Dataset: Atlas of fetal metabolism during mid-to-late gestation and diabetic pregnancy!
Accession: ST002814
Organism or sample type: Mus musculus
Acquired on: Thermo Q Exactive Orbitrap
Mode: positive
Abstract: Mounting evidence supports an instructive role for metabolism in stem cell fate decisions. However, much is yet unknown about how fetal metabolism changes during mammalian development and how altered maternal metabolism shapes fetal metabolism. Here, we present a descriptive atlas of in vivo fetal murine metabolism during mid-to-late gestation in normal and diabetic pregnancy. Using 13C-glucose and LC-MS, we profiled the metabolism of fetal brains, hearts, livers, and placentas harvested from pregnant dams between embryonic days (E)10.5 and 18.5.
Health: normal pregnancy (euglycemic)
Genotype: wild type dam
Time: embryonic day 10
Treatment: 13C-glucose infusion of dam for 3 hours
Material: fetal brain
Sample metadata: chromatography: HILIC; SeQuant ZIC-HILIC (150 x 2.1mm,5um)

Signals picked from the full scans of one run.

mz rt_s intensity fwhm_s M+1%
124.0408 677 9.9e3 59 -
310.0463 677 7.9e3 21 -
101.0599 677 6.6e3 66 -
311.1986 681 1.8e4 38 -
452.0109 681 9.1e3 42 -
83.0859 681 7.8e3 31 -
185.1279 684 2.1e4 35 -
158.9216 684 1.7e4 90 -
235.1638 684 1.5e4 24 -
260.0096 684 1.3e4 101 -
297.9155 684 1.0e4 77 -
404.2848 684 1.0e4 24 -
369.2482 688 1.0e5 28 19
262.9060 688 2.5e4 90 -
714.8914 688 1.1e4 28 -
180.9035 688 9.5e3 77 -
202.6466 688 9.1e3 17 -
205.0037 688 8.2e3 83 -
186.9114 688 8.2e3 49 -
341.0019 691 2.0e4 24 -
362.9838 691 1.2e4 21 -
221.0166 691 1.1e4 76 -
598.0659 695 1.0e5 17 33
357.2482 695 8.8e4 31 20
603.0221 695 3.0e4 17 32
405.0080 695 2.4e4 17 -
179.1280 695 2.1e4 24 -
358.0285 695 1.5e4 24 -
601.0757 695 1.5e4 17 -
604.0859 695 1.4e4 17 -
190.1312 695 1.0e4 17 -
422.0346 695 8.9e3 17 -
104.0824 695 5.6e3 52 -
144.1015 698 2.4e4 110 -
161.1501 698 1.3e4 21 -
174.1596 698 1.0e4 35 -
270.1801 698 9.3e3 104 -
405.1979 698 9.1e3 49 -
205.1178 698 9.1e3 49 -
218.1493 698 8.1e3 17 -
297.1586 698 6.8e3 28 -
242.9063 698 6.6e3 32 -
317.1529 698 6.1e3 31 -
211.1688 698 6.0e3 69 -
379.9142 698 4.6e3 28 -
372.2148 702 1.1e5 21 14
183.1098 702 4.8e4 24 -
164.1277 702 2.6e4 31 -
281.0862 702 2.0e4 24 -
545.9790 702 1.9e4 35 -
205.0921 702 1.7e4 24 -
586.9923 702 1.4e4 28 -
222.9201 702 1.4e4 62 -
254.1603 702 1.2e4 35 -
643.9404 702 1.1e4 28 -
581.0022 702 1.1e4 25 -
303.0681 702 9.7e3 21 -
189.1227 702 8.1e3 56 -
154.0858 702 6.9e3 52 -
84.0812 702 5.7e3 14 -
232.1900 702 5.6e3 24 -
96.9575 702 5.5e3 38 -
153.1270 702 5.0e3 45 -
523.9962 705 1.1e5 31 18
243.1570 705 2.8e4 28 -
563.9754 705 2.6e4 31 -
161.1208 705 1.8e4 21 -
562.9918 705 1.7e4 28 -
162.1252 705 1.7e4 21 -
161.1350 705 1.3e4 21 -
585.9574 705 9.7e3 28 -
303.9196 705 9.5e3 77 -
545.9620 705 9.1e3 17 -
204.0070 705 8.0e3 45 -
322.9641 705 7.7e3 69 -
220.1323 705 5.9e3 38 -
143.0481 705 5.9e3 42 -
133.0605 705 5.4e3 35 -
193.0013 709 1.0e4 107 -
354.0222 709 9.3e3 52 -
206.1387 709 5.9e3 49 -
172.1093 709 5.5e3 35 -
194.9968 709 4.4e3 17 -
142.9477 712 1.3e5 94 -
120.9721 712 1.7e4 56 -
163.0323 712 1.3e4 66 -
207.1333 712 1.2e4 28 -
274.0560 712 1.2e4 66 -
212.0682 712 1.2e4 38 -
183.9742 712 1.1e4 87 -
300.8904 712 1.1e4 77 -
168.9456 712 1.0e4 59 -
394.1875 712 6.7e3 35 -
187.1436 712 6.0e3 35 -
182.1171 712 5.8e3 25 -
280.9829 712 5.6e3 42 -
287.2205 712 5.5e3 21 -
203.0061 716 5.6e4 98 -
164.9296 716 4.9e4 83 -
487.2116 716 4.0e4 28 22
128.9533 716 3.2e4 80 -
223.9536 716 2.2e4 80 -
242.9985 716 2.2e4 83 -
354.0345 716 2.1e4 91 -
220.9244 716 2.0e4 83 -
256.0581 716 1.6e4 69 -
244.0326 716 1.4e4 97 -
162.9286 716 1.0e4 69 -
290.0332 716 8.0e3 49 -
182.0232 716 7.3e3 62 -
104.0988 716 7.1e3 31 -
173.1361 716 7.1e3 111 -
325.1592 719 1.2e5 31 16
347.1410 719 3.1e4 28 -
261.1201 719 3.1e4 52 -
217.9494 719 2.7e4 90 -
239.9315 719 1.2e4 83 -
203.9553 719 1.1e4 52 -
509.1936 719 7.4e3 17 -
198.0067 719 7.2e3 49 -
277.0939 719 7.1e3 38 -
212.0327 719 6.9e3 59 -
166.0494 719 6.1e3 21 -
452.0116 719 5.7e3 14 -
201.9722 722 2.2e4 90 -
186.9436 722 1.4e4 56 -
144.9270 722 1.4e4 73 -
202.9210 722 8.6e3 45 -
198.0005 722 7.3e3 56 -
197.0080 722 7.3e3 56 -
193.0943 726 3.6e4 72 -
209.0685 726 1.6e4 31 -
219.9825 726 9.4e3 62 -
162.9065 726 9.0e3 21 -
216.1589 726 5.6e3 45 -
275.0901 730 1.5e4 69 -
84.0807 733 3.1e4 17 -
124.0407 733 1.1e4 35 -
291.0675 733 9.5e3 66 -
274.1752 733 7.1e3 24 -
81.0174 733 5.9e3 35 -
250.0500 737 7.9e4 120 -
212.0583 737 7.9e4 23 -
289.0525 737 5.9e4 20 -
209.0742 737 5.0e4 50 -
212.1394 737 2.3e4 27 -
231.0685 737 2.3e4 24 -
311.0343 737 2.2e4 17 -
257.1519 737 2.2e4 14 -
249.0664 737 2.1e4 17 -
289.0401 737 1.9e4 27 -
387.0287 737 1.3e4 17 -
324.0618 737 1.1e4 40 -
198.1230 737 1.0e4 501 -
196.1174 737 8.0e3 114 -
191.0761 740 2.6e5 23 5
147.1589 740 1.7e5 14 10
146.1647 740 1.4e5 568 -
212.1047 740 9.7e4 75 -
185.0681 740 8.6e4 17 -
267.0706 740 8.1e4 23 -
251.1342 740 6.1e4 43 -
435.1577 740 4.4e4 17 -
236.0727 740 4.3e4 640 -
267.1118 740 4.1e4 40 -
423.1813 740 3.9e4 27 -
212.1142 740 3.6e4 58 -
267.0582 740 3.4e4 20 -
435.1444 740 2.8e4 17 -
207.0502 740 2.7e4 20 -
141.1131 740 2.5e4 578 -
345.0477 740 2.0e4 17 -
402.1629 740 2.0e4 14 -
266.0778 740 2.0e4 53 -
429.1407 740 1.5e4 13 -
478.1577 740 1.3e4 13 -
285.0684 740 1.3e4 37 -
225.0514 740 1.1e4 43 -
384.2194 740 1.1e4 209 -
363.0449 740 1.0e4 40 -
369.0547 740 1.0e4 14 -
330.2009 740 9.0e3 385 -
200.1832 740 7.7e3 83 -
187.1072 740 7.6e3 114 -
147.1053 743 2.4e5 13 -
147.0919 743 2.2e5 30 -
147.1608 743 2.1e5 17 7
315.1990 743 1.9e5 17 14
147.1075 743 1.7e5 29 -
147.1172 743 1.5e5 20 -
337.1809 743 9.7e4 17 -
315.1865 743 9.0e4 20 22
147.1202 743 9.0e4 27 -
147.1032 743 8.7e4 23 -
147.0889 743 7.7e4 23 -
147.1373 743 7.5e4 30 -
147.1011 743 7.4e4 20 -
147.1241 743 6.4e4 20 -
413.1628 743 4.9e4 20 -
210.1079 743 4.7e4 43 -
399.1431 743 4.7e4 116 23
359.1630 743 4.6e4 17 -
317.2172 743 4.2e4 30 -
337.1684 743 4.2e4 20 -
331.1639 743 3.6e4 20 -
461.2913 743 3.5e4 13 -
226.0854 743 3.3e4 43 -
207.0913 743 2.9e4 40 -
483.2726 743 2.9e4 13 -
212.1223 743 2.6e4 20 -
413.1757 743 2.3e4 20 -
559.2675 743 2.3e4 13 -
477.2690 743 1.9e4 13 -
250.1211 743 1.7e4 20 -
353.1456 743 1.6e4 14 -
74.0235 743 1.6e4 53 -
173.1088 743 1.5e4 37 -
500.1398 743 1.2e4 14 -
130.0692 743 1.2e4 23 -
173.1280 743 1.1e4 131 -
130.1255 743 1.1e4 20 -
380.1696 743 9.6e3 40 -
131.0815 743 9.3e3 122 -
279.0922 743 8.9e3 45 -
110.0601 743 7.2e3 72 -
148.1094 746 2.6e5 23 6
191.1020 746 2.0e5 23 7
84.0811 746 1.4e5 23 -
129.1020 746 9.5e4 23 18
212.1278 746 9.4e4 60 -
340.1883 746 4.8e4 27 -
212.1080 746 4.5e4 44 20
212.0777 746 3.2e4 33 -
204.1337 746 3.1e4 24 -
212.1171 746 2.5e4 31 -
112.0757 746 2.3e4 30 -
358.2221 746 2.1e4 23 -
290.2678 746 1.6e4 111 -
186.1119 746 1.5e4 578 -
142.1223 746 1.1e4 409 -
194.0794 746 1.0e4 46 -
188.0913 746 1.0e4 147 -
170.1283 746 9.3e3 82 -
354.2835 746 8.8e3 201 -
113.0597 746 8.6e3 54 -
185.1532 746 8.5e3 144 -
118.1001 746 6.8e3 92 -
147.0652 750 2.7e5 24 6
147.1062 750 2.1e5 30 -
147.0942 750 1.6e5 20 -
212.0128 750 1.0e5 36 -
213.0938 750 8.2e4 57 -
147.0988 750 6.1e4 17 -
147.1352 750 5.9e4 37 -
147.1270 750 4.9e4 20 -
147.1219 750 4.3e4 30 -
212.0534 750 3.7e4 47 -
712.2620 750 2.3e4 20 -
130.0461 750 1.3e4 17 -
262.0497 750 1.2e4 23 -
101.1075 750 1.2e4 17 -
370.2322 750 1.1e4 204 -
84.0788 750 1.1e4 20 -
118.0502 750 9.9e3 162 -
137.1319 750 9.3e3 20 -
274.2729 750 8.3e3 134 -
353.2055 750 7.8e3 72 -
490.1635 753 1.6e5 20 21
304.0650 753 1.6e5 20 13
339.1021 753 7.8e4 16 -
147.0868 753 5.9e4 20 -
789.2490 753 5.4e4 13 -
276.0703 753 4.9e4 20 -
512.1458 753 4.2e4 23 -
286.0546 753 3.9e4 20 -
194.0442 753 3.6e4 20 -
679.2676 753 2.5e4 16 -
432.2546 753 2.3e4 23 -
533.1624 753 2.3e4 16 -
385.2428 753 2.3e4 23 -
610.1212 753 2.1e4 13 -
636.2541 753 2.1e4 16 -
811.2233 753 1.9e4 13 -
128.0704 753 1.8e4 83 -
212.0688 753 1.8e4 34 -
186.1232 753 1.8e4 70 -
147.0803 753 1.7e4 24 -
213.1589 753 1.5e4 559 -
178.0350 753 1.5e4 464 -
326.0889 753 1.4e4 16 -
833.2087 753 1.1e4 13 -
157.0854 753 9.5e3 474 -
652.2316 753 9.2e3 13 -
216.1590 753 9.1e3 323 -
161.0916 753 8.3e3 388 -
665.1264 757 1.9e5 16 27
555.1452 757 1.2e5 20 26
212.0615 757 9.0e4 33 -
147.0632 757 8.9e4 20 19
360.0313 757 8.7e4 20 -
660.1708 757 8.2e4 13 31
174.1233 757 6.8e4 20 -
425.1385 757 4.7e4 16 -
687.1079 757 3.2e4 16 -
299.3043 757 3.0e4 13 -
322.0954 757 2.9e4 13 -
216.6310 757 2.8e4 30 -
506.1274 757 2.4e4 16 -
258.0599 757 2.4e4 20 -
367.1333 757 2.1e4 13 -
353.1177 757 2.1e4 16 -
130.0496 757 2.1e4 69 -
401.0489 757 1.9e4 23 -
229.1538 757 1.8e4 60 -
492.1383 757 1.6e4 23 -
251.1594 757 1.5e4 13 -
122.0599 757 1.1e4 113 -
166.0490 757 1.0e4 23 -
201.1229 757 9.8e3 147 -
348.0716 757 9.0e3 13 -
284.2937 757 8.9e3 253 -
288.2522 757 8.8e3 68 -
406.2211 757 6.8e3 102 -
366.0392 760 6.1e4 26 -
212.1312 760 5.8e4 20 -
212.1742 760 5.0e4 30 -
212.1360 760 3.6e4 80 -
385.0712 760 3.0e4 26 38
382.1989 760 2.9e4 40 -
388.0211 760 1.7e4 23 -
158.0959 760 1.5e4 184 -
394.1875 760 1.3e4 40 -
229.0734 760 1.2e4 33 -
190.1434 760 1.1e4 77 -
195.0645 760 1.0e4 326 -
208.1904 760 9.5e3 89 -
154.0439 763 3.5e4 835 -
464.0165 763 1.7e4 23 -
407.0531 763 1.7e4 23 -
442.0210 763 1.1e4 20 -
175.1087 766 1.1e5 36 -
212.0494 766 2.2e4 33 -
157.1696 766 1.6e4 80 -
128.0816 766 1.4e4 73 -
117.1022 766 1.2e4 20 -
219.1332 766 1.2e4 36 -
277.1981 766 1.1e4 214 -
262.1427 766 1.1e4 330 -
311.0343 766 1.1e4 16 -
174.1272 766 1.0e4 461 -
196.1173 766 9.5e3 94 -
252.1370 766 8.2e3 40 -
175.0938 770 1.4e5 37 -
175.1416 770 1.3e5 26 -
402.1628 770 8.9e3 13 -
206.1385 770 8.3e3 26 -
118.0499 770 8.2e3 320 -
175.0566 773 1.9e5 14 7
175.1780 773 1.0e5 17 -
157.1080 773 1.5e4 30 -
178.9856 773 1.2e4 379 -
173.1281 773 1.1e4 324 -
73.0633 773 1.1e4 33 -
169.0854 773 8.5e3 313 -
392.2858 773 8.2e3 50 -
187.1436 773 7.9e3 168 -
103.0867 773 7.8e3 113 -
149.0593 773 7.7e3 40 -
183.1374 773 7.4e3 23 -
81.0451 773 7.4e3 124 -
279.1004 773 7.1e3 310 -
175.1264 776 1.9e5 33 -
175.1247 776 9.2e4 43 -
276.1948 776 5.0e4 596 -
175.0969 776 4.6e4 30 -
130.0972 776 2.8e4 37 -
343.2050 776 1.8e4 14 -
295.0642 776 1.2e4 26 -
87.0786 776 9.5e3 20 -
127.0751 776 6.8e3 53 -
138.0658 776 6.4e3 75 -
158.0920 780 1.7e5 30 8
349.2292 780 1.0e5 20 -
257.1525 780 9.8e4 33 -
219.1079 780 7.8e4 23 -
371.2110 780 5.4e4 20 -
70.0650 780 4.4e4 33 -
237.0803 780 4.0e4 30 -
254.0914 780 3.5e4 26 -
213.0739 780 2.4e4 26 -
408.1870 780 1.7e4 20 -
179.0899 780 1.7e4 26 -
368.1946 780 1.6e4 27 -
185.1167 780 1.4e4 530 -
154.9898 780 1.3e4 231 -
200.1639 780 1.2e4 313 -
313.0742 780 1.0e4 23 -
295.1178 780 1.0e4 20 -
180.1013 780 9.7e3 241 -
415.2098 780 8.1e3 40 -
